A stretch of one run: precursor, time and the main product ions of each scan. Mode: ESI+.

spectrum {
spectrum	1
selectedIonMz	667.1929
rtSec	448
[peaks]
(137.110, 185) (290.875, 185) (337.104, 228) (350.236, 196) (351.178, 212)
(353.079, 1000) (354.081, 569) (355.078, 198) (364.272, 182) (447.311, 182)
}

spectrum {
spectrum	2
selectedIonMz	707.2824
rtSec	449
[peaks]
(184.073, 275) (337.103, 104) (339.725, 100) (365.135, 1000) (365.221, 162)
(366.142, 484) (395.061, 169) (703.568, 158) (704.575, 110) (705.572, 153)
}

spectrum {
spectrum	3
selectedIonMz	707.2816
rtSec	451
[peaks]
(184.074, 625) (185.080, 151) (207.106, 93) (337.104, 107) (365.135, 1000)
(366.137, 325) (389.209, 90) (537.503, 89) (701.480, 87) (704.576, 190)
}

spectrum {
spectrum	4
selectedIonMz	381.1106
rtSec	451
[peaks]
(80.946, 726) (87.043, 1000) (151.099, 603) (174.991, 808) (195.121, 644)
(323.144, 671) (340.135, 904) (341.321, 603) (365.286, 904) (379.215, 616)
}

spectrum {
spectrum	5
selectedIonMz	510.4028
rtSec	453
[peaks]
(87.043, 284) (89.061, 300) (162.044, 321) (177.109, 295) (181.137, 353)
(221.006, 316) (316.851, 353) (337.107, 432) (365.133, 1000) (366.152, 337)
}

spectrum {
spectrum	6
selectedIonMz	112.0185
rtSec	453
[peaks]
(94.981, 71) (97.010, 1000) (98.010, 369) (100.013, 750) (101.008, 369)
(109.014, 607)
}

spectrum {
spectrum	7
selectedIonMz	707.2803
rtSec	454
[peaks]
(118.100, 99) (184.073, 420) (337.111, 197) (338.117, 132) (365.135, 1000)
(366.138, 302) (366.179, 108) (367.137, 106) (701.413, 120) (703.494, 97)
}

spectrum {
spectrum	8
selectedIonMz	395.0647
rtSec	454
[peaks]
(133.088, 572) (195.123, 335) (199.101, 375) (211.142, 342) (235.163, 322)
(337.105, 1000) (338.110, 776) (374.192, 421) (377.325, 355) (378.319, 355)
}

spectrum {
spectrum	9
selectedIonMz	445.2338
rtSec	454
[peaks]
(101.072, 384) (111.080, 377) (121.062, 486) (123.001, 363) (150.980, 473)
(233.076, 1000) (266.098, 377) (442.889, 377) (443.328, 493) (445.231, 486)
}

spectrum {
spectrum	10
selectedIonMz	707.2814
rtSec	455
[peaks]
(184.072, 427) (246.739, 78) (337.104, 118) (338.107, 85) (365.136, 1000)
(366.142, 315) (426.962, 83) (703.576, 78) (703.594, 98) (704.573, 166)
}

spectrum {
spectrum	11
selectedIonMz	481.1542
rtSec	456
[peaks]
(133.085, 209) (167.083, 233) (182.061, 261) (190.089, 257) (215.162, 213)
(324.139, 217) (337.104, 1000) (338.108, 257) (432.910, 237) (479.074, 241)
}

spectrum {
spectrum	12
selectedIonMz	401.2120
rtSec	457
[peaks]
(163.076, 380) (205.106, 240) (217.082, 300) (245.077, 240) (293.155, 230)
(315.105, 375) (342.184, 235) (353.936, 235) (399.304, 1000) (399.381, 260)
}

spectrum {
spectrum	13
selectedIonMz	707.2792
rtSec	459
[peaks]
(184.075, 418) (337.111, 183) (365.134, 1000) (365.173, 318) (366.139, 413)
(393.212, 224) (663.512, 183) (703.564, 427) (704.405, 192) (704.566, 232)
}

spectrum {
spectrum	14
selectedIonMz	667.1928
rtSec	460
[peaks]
(120.990, 197) (210.115, 210) (215.150, 197) (216.145, 194) (337.106, 426)
(337.240, 187) (353.080, 1000) (354.081, 355) (650.428, 203) (656.904, 365)
}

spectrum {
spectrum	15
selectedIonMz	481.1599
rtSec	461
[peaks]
(101.072, 228) (167.081, 205) (174.017, 198) (226.109, 182) (283.172, 172)
(288.939, 172) (337.106, 1000) (338.104, 172) (365.138, 188) (471.784, 178)
}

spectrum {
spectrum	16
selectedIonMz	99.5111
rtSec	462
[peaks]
(97.010, 835) (99.512, 1000)
}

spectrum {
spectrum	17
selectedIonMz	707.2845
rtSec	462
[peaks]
(184.071, 510) (184.097, 113) (185.079, 233) (206.998, 117) (365.135, 1000)
(366.139, 344) (385.895, 132) (389.162, 141) (569.189, 129) (699.807, 125)
}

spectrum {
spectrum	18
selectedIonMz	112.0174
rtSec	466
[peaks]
(88.004, 777) (89.002, 1000) (97.008, 987) (97.026, 829) (98.112, 290)
(100.011, 803) (109.020, 843) (110.018, 171)
}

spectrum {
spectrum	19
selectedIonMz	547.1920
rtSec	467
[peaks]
(87.041, 134) (193.016, 118) (196.194, 177) (233.082, 347) (234.075, 200)
(316.206, 129) (337.103, 1000) (337.163, 121) (338.105, 554) (459.161, 131)
}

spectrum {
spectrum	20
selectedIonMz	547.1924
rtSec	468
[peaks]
(203.132, 62) (229.141, 56) (233.085, 128) (261.112, 63) (263.126, 66)
(323.148, 54) (337.104, 1000) (337.179, 125) (338.107, 219) (402.238, 65)
}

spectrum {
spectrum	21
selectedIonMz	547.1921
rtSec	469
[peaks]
(162.052, 56) (198.114, 63) (233.079, 88) (235.089, 99) (319.204, 113)
(337.107, 1000) (338.108, 250) (338.158, 56) (339.108, 140) (358.765, 57)
}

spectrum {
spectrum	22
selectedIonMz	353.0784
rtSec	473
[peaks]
(85.049, 448) (117.070, 434) (139.051, 455) (184.075, 441) (184.888, 427)
(264.280, 448) (349.318, 602) (351.178, 497) (351.214, 1000) (353.083, 539)
}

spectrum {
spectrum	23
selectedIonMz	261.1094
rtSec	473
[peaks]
(99.041, 115) (101.963, 277) (134.096, 207) (149.100, 221) (195.013, 235)
(223.891, 129) (240.089, 28) (245.142, 221) (258.222, 111) (261.110, 1000)
}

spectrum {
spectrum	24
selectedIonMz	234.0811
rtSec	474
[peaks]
(133.035, 635) (145.133, 673) (158.994, 299) (176.065, 794) (207.143, 318)
(227.168, 56) (232.236, 626) (234.081, 1000)
}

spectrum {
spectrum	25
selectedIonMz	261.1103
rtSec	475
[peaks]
(94.073, 351) (125.093, 232) (126.009, 26) (133.104, 162) (174.011, 197)
(184.097, 127) (202.079, 197) (205.986, 162) (261.113, 1000)
}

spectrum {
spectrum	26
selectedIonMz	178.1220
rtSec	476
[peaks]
(86.120, 20) (155.944, 150) (161.178, 136) (162.001, 119) (178.125, 1000)
}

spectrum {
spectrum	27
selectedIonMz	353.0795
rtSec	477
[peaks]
(75.024, 433) (208.887, 559) (214.970, 496) (256.272, 536) (331.301, 764)
(335.287, 488) (350.319, 457) (351.217, 638) (351.358, 457) (353.075, 1000)
}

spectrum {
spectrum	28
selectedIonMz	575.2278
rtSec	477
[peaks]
(76.078, 299) (87.042, 265) (133.083, 333) (151.097, 269) (242.093, 258)
(261.108, 545) (337.105, 1000) (338.110, 371) (365.138, 811) (525.844, 250)
}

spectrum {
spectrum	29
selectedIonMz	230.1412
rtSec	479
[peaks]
(83.086, 429) (108.045, 362) (137.064, 367) (146.964, 452) (149.060, 373)
(150.060, 367) (175.973, 350) (189.112, 604) (201.137, 305) (230.139, 1000)
}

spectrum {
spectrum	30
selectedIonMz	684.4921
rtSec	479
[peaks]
(99.082, 770) (233.169, 669) (337.103, 820) (361.920, 525) (365.135, 849)
(366.139, 1000) (410.274, 806) (474.365, 554) (516.336, 547) (679.461, 568)
}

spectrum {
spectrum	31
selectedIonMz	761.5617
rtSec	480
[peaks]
(108.090, 511) (175.137, 533) (184.072, 1000) (186.123, 504) (315.112, 481)
(337.100, 867) (365.129, 459) (445.225, 711) (447.300, 459) (759.561, 519)
}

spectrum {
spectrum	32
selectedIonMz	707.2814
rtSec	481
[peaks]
(111.861, 70) (184.073, 190) (291.228, 74) (337.106, 88) (363.234, 73)
(365.135, 1000) (366.139, 178) (367.142, 107) (376.927, 67) (387.775, 67)
}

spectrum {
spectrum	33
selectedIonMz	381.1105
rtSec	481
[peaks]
(148.964, 818) (223.142, 969) (232.082, 833) (312.197, 848) (314.971, 803)
(338.344, 848) (338.369, 1000) (339.190, 924) (363.315, 924) (367.352, 848)
}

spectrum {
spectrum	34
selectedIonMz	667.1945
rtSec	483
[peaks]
(87.041, 284) (137.109, 302) (166.126, 604) (177.138, 267) (195.151, 297)
(233.176, 461) (268.054, 319) (353.080, 1000) (462.859, 297) (554.793, 289)
}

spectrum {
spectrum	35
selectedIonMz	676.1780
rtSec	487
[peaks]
(117.092, 63) (163.081, 47) (175.135, 50) (291.221, 48) (337.105, 594)
(338.104, 90) (365.137, 1000) (366.142, 176) (476.328, 59) (564.371, 41)
}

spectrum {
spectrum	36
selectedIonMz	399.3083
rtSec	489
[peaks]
(125.116, 273) (162.057, 187) (198.857, 183) (212.207, 177) (283.154, 251)
(284.088, 212) (285.245, 212) (298.196, 187) (380.990, 199) (399.312, 1000)
}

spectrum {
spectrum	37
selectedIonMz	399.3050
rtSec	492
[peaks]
(149.022, 235) (169.013, 267) (191.182, 312) (223.098, 204) (281.994, 240)
(302.005, 213) (337.107, 199) (357.205, 199) (397.354, 330) (399.307, 1000)
}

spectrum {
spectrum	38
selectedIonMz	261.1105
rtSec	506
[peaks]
(147.080, 298) (158.969, 284) (175.064, 426) (202.979, 270) (216.139, 305)
(227.163, 440) (243.121, 354) (245.136, 298) (261.114, 1000)
}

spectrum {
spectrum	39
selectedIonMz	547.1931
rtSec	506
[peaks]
(90.973, 107) (176.070, 111) (233.081, 129) (233.176, 107) (267.172, 104)
(337.104, 1000) (338.109, 606) (339.102, 122) (357.197, 104) (417.299, 106)
}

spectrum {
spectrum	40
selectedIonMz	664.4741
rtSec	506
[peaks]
(87.043, 1000) (117.090, 456) (137.103, 274) (162.913, 266) (203.130, 274)
(233.180, 355) (337.107, 332) (338.122, 328) (353.074, 629) (664.473, 684)
}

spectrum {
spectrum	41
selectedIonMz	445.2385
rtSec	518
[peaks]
(132.101, 537) (209.036, 488) (233.086, 578) (259.032, 496) (308.154, 471)
(315.099, 454) (337.107, 587) (365.139, 463) (378.086, 496) (443.331, 1000)
}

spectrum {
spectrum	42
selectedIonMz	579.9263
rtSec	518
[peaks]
(115.115, 340) (116.138, 315) (157.118, 471) (214.151, 330) (267.128, 379)
(274.204, 359) (322.210, 311) (337.104, 1000) (438.787, 350) (570.751, 403)
}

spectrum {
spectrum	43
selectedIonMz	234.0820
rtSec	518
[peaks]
(104.009, 533) (107.966, 545) (131.103, 467) (145.064, 389) (147.014, 633)
(165.057, 578) (183.133, 578) (199.121, 600) (211.093, 1000) (234.086, 678)
}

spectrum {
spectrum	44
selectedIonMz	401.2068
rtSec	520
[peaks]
(149.064, 302) (179.069, 243) (187.005, 317) (232.994, 249) (251.117, 238)
(276.180, 354) (304.966, 354) (333.126, 265) (399.264, 270) (399.313, 1000)
}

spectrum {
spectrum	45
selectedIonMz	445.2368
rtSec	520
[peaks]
(132.105, 633) (174.996, 651) (176.971, 578) (233.084, 605) (233.102, 624)
(252.218, 504) (263.040, 605) (443.324, 1000) (443.375, 624) (445.238, 826)
}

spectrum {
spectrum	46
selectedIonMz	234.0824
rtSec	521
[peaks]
(104.008, 562) (121.102, 366) (146.983, 295) (168.038, 330) (169.955, 429)
(177.066, 491) (216.084, 598) (217.117, 456) (219.198, 500) (234.081, 1000)
}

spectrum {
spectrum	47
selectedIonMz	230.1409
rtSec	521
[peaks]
(119.048, 231) (124.086, 260) (149.090, 240) (181.953, 248) (184.889, 227)
(185.897, 215) (206.989, 236) (215.068, 231) (228.273, 219) (230.142, 1000)
}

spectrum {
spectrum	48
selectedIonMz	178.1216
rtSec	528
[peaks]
(109.099, 312) (133.049, 28) (178.122, 1000)
}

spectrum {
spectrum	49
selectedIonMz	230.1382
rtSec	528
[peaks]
(127.037, 251) (152.112, 276) (155.069, 268) (182.974, 247) (184.893, 354)
(188.113, 226) (189.112, 218) (190.117, 259) (213.117, 453) (230.139, 1000)
}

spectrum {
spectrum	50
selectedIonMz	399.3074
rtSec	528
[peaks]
(152.068, 483) (171.092, 396) (227.184, 497) (337.105, 711) (355.201, 369)
(363.158, 510) (381.332, 342) (385.329, 443) (397.290, 329) (399.305, 1000)
}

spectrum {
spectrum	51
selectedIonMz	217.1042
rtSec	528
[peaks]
(80.948, 271) (107.970, 276) (109.064, 296) (154.935, 312) (181.091, 302)
(181.147, 201) (199.098, 322) (217.104, 1000)
}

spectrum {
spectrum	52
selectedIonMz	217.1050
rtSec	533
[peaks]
(80.948, 227) (82.943, 169) (137.122, 23) (153.939, 181) (159.095, 161)
(176.107, 188) (198.089, 112) (201.109, 258) (215.147, 204) (217.104, 1000)
}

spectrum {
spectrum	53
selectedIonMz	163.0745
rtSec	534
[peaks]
(105.033, 1000) (107.061, 471) (118.069, 437) (122.024, 613) (141.015, 361)
(159.162, 344) (163.078, 899)
}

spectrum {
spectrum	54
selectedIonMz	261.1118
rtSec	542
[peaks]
(80.948, 181) (105.067, 252) (126.027, 136) (127.089, 139) (192.928, 146)
(201.106, 129) (204.142, 191) (207.098, 159) (233.926, 188) (261.111, 1000)
}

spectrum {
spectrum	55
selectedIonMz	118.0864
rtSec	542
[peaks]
(117.061, 321) (118.087, 1000) (118.130, 275)
}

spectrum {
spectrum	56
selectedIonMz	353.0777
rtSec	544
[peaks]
(99.118, 208) (150.967, 205) (151.097, 212) (174.941, 232) (203.123, 201)
(218.916, 351) (226.949, 228) (351.116, 220) (351.212, 1000) (353.079, 591)
}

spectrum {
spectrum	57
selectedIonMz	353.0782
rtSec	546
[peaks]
(80.949, 344) (103.074, 376) (184.896, 360) (191.187, 397) (197.033, 307)
(295.186, 296) (304.920, 286) (334.298, 370) (351.212, 1000) (353.074, 672)
}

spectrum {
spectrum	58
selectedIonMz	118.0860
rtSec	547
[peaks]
(91.785, 326) (118.086, 1000)
}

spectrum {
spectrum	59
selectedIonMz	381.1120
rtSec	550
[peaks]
(87.041, 274) (107.069, 238) (141.129, 226) (161.018, 238) (163.078, 234)
(221.139, 266) (233.079, 226) (280.866, 282) (338.213, 238) (381.117, 1000)
}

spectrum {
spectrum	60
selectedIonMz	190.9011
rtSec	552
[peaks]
(87.976, 671) (104.010, 842) (109.082, 1000) (111.091, 421) (117.086, 724)
(119.045, 526) (147.092, 447) (174.084, 566)
}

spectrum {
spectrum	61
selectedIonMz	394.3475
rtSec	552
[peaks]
(131.075, 394) (169.085, 357) (226.955, 383) (298.004, 373) (323.258, 570)
(337.105, 1000) (355.186, 357) (377.329, 803) (378.334, 497) (394.345, 705)
}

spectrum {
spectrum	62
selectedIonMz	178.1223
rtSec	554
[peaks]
(91.053, 384) (119.049, 479) (120.078, 370) (136.086, 363) (144.149, 288)
(147.044, 247) (153.942, 445) (178.125, 1000)
}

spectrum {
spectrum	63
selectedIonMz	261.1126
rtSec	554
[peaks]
(100.071, 163) (148.010, 148) (155.104, 214) (197.157, 169) (201.106, 160)
(203.048, 175) (204.063, 178) (225.152, 154) (244.124, 145) (261.113, 1000)
}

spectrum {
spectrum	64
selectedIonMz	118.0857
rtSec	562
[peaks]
(102.051, 205) (107.917, 23) (118.086, 1000)
}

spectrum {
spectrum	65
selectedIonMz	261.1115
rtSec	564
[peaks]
(101.071, 228) (123.111, 349) (189.128, 312) (202.107, 344) (203.061, 328)
(204.119, 259) (217.096, 402) (219.141, 381) (220.126, 217) (261.112, 1000)
}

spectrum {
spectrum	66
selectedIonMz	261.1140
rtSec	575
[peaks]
(111.032, 193) (124.084, 244) (139.054, 315) (151.111, 228) (159.968, 189)
(165.136, 185) (176.076, 197) (184.102, 232) (259.153, 224) (261.115, 1000)
}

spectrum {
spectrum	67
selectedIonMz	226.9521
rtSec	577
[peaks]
(105.033, 276) (142.999, 542) (149.060, 298) (158.966, 1000) (161.963, 354)
(182.906, 293) (184.029, 293) (195.126, 298) (209.148, 271) (210.155, 343)
}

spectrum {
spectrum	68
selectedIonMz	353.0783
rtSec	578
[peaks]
(115.111, 416) (150.994, 465) (175.138, 430) (185.096, 430) (189.109, 500)
(225.082, 416) (226.953, 613) (351.118, 563) (351.216, 1000) (353.080, 549)
}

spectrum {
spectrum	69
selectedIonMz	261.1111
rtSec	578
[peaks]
(80.946, 319) (90.977, 1000) (169.083, 294) (178.896, 337) (183.049, 369)
(186.119, 312) (200.967, 275) (204.014, 356) (209.113, 375) (220.873, 356)
}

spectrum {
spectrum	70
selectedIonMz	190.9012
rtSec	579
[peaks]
(148.012, 838) (173.092, 1000) (174.103, 513) (176.115, 459)
}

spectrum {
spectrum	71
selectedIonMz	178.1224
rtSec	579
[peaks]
(119.051, 260) (119.117, 46) (133.071, 192) (138.101, 149) (139.039, 77)
(146.911, 149) (148.879, 42) (161.086, 199) (162.087, 184) (178.122, 1000)
}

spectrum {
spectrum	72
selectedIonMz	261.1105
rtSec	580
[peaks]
(115.014, 86) (131.909, 109) (136.025, 81) (137.092, 144) (197.193, 116)
(211.958, 132) (213.120, 139) (218.139, 129) (227.172, 111) (261.112, 1000)
}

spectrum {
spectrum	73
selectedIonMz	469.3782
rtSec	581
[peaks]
(98.919, 179) (110.102, 130) (156.076, 143) (183.206, 128) (212.129, 155)
(216.921, 136) (226.947, 123) (337.131, 130) (400.371, 132) (469.380, 1000)
}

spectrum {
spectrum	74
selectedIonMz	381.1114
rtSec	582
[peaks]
(174.035, 740) (175.130, 767) (247.129, 808) (252.136, 973) (252.865, 685)
(320.777, 795) (334.317, 1000) (362.295, 959) (379.194, 726) (379.245, 822)
}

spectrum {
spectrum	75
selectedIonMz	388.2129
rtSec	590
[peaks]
(218.917, 1000) (232.103, 681) (236.029, 536) (274.283, 670) (283.149, 598)
(295.088, 536) (354.152, 629) (386.278, 464) (386.399, 546) (388.210, 516)
}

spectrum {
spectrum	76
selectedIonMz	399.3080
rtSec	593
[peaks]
(149.102, 141) (162.047, 141) (205.080, 124) (216.920, 121) (284.832, 146)
(311.295, 139) (352.819, 129) (355.205, 126) (358.212, 136) (399.308, 1000)
}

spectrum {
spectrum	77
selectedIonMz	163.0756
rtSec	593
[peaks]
(89.057, 152) (90.975, 241) (105.034, 679) (107.059, 312) (119.109, 339)
(123.088, 179) (136.086, 196) (143.991, 27) (163.078, 1000)
}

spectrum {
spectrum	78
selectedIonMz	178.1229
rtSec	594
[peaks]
(91.053, 263) (119.052, 783) (133.940, 39) (137.108, 415) (158.962, 335)
(162.090, 401) (162.108, 388) (167.912, 145) (178.124, 1000)
}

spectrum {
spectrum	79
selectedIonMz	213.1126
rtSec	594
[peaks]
(87.093, 175) (110.083, 145) (140.999, 131) (152.007, 122) (153.120, 143)
(171.087, 110) (195.047, 159) (195.088, 113) (196.122, 115) (213.113, 1000)
}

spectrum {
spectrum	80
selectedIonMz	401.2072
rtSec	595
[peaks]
(88.114, 181) (91.950, 139) (176.066, 134) (190.024, 174) (195.107, 118)
(213.108, 134) (214.087, 137) (267.046, 139) (337.106, 199) (399.307, 1000)
}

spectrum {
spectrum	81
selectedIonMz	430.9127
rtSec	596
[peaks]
(90.975, 324) (158.965, 447) (226.951, 1000) (227.846, 87) (227.955, 157)
(227.975, 89) (237.898, 98) (245.089, 89) (362.924, 137) (365.099, 164)
}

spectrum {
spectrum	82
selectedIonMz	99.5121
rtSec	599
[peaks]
(78.997, 108) (87.003, 875) (88.003, 539) (88.024, 352) (89.001, 274)
(90.009, 99) (96.009, 391) (97.009, 1000) (97.027, 198) (98.007, 289)
}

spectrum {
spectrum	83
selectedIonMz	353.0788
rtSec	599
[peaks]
(189.011, 229) (230.145, 246) (234.885, 234) (248.901, 246) (293.178, 238)
(311.891, 295) (335.284, 250) (338.864, 320) (351.216, 418) (353.075, 1000)
}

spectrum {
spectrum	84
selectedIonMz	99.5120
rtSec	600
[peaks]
(79.017, 247) (87.004, 1000) (88.003, 223) (89.002, 168) (90.007, 86)
(91.004, 82) (96.009, 646) (97.009, 293) (97.986, 162) (98.006, 87)
}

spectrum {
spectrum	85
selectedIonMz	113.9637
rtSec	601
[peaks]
(81.868, 75) (90.946, 113) (101.008, 57) (101.941, 56) (102.007, 70)
(102.959, 44) (103.017, 74) (108.009, 96) (110.953, 50) (113.963, 1000)
}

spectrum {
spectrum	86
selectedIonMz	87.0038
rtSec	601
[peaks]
(77.007, 378) (77.999, 428) (87.003, 1000)
}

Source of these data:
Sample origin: Homo sapiens
Mass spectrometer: maXis
Preparation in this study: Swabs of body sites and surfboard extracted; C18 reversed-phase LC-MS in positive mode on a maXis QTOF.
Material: skin swab: Naval
Method: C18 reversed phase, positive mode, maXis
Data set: Surferbiome Ireland
Repository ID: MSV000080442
